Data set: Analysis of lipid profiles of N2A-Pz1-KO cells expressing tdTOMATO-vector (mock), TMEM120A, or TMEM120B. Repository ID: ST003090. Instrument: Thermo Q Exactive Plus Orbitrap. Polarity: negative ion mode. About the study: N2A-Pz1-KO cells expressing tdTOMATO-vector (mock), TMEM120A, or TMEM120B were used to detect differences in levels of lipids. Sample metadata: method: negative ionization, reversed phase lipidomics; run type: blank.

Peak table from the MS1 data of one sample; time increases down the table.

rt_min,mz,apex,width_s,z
18.58,510.289,1.8e4,5,-
18.58,383.316,1.8e4,6,-
18.58,651.019,1.7e4,7,-
18.58,281.143,2.0e4,6,-
18.58,261.134,1.8e4,3,-
18.59,257.176,2.4e4,32,-
18.59,293.028,2.4e4,23,-
18.59,213.015,2.0e4,11,-
18.59,273.098,1.9e4,5,-
18.59,706.923,1.9e4,3,-
18.59,309.205,1.9e4,18,-
18.59,286.928,1.7e4,7,-
18.60,397.158,2.0e4,10,-
18.60,489.987,1.9e4,4,-
18.60,708.896,1.8e4,6,-
18.60,511.972,1.7e4,5,-
18.61,239.096,5.2e4,17,-
18.61,216.992,4.3e4,26,-
18.61,229.181,2.1e4,18,-
18.61,788.977,2.0e4,10,-
18.61,539.504,2.0e4,15,-
18.61,303.972,1.8e4,20,-
18.62,395.194,3.3e4,25,-
18.62,552.907,2.6e4,106,-
18.62,210.038,2.0e4,20,-
18.62,286.202,2.0e4,25,-
18.62,344.127,1.8e4,9,-
18.63,423.915,2.6e4,90,-
18.63,227.129,2.6e4,50,-
18.63,434.865,2.3e4,34,-
18.63,412.343,1.8e4,16,-
18.63,245.103,1.7e4,4,-
18.64,450.934,2.6e4,57,-
18.64,487.927,2.1e4,4,-
18.64,317.867,1.8e4,6,-
18.64,343.997,1.7e4,4,-
18.64,258.931,2.1e4,28,-
18.64,301.217,2.0e4,7,-
18.64,466.847,1.8e4,3,-
18.64,213.025,1.7e4,7,-
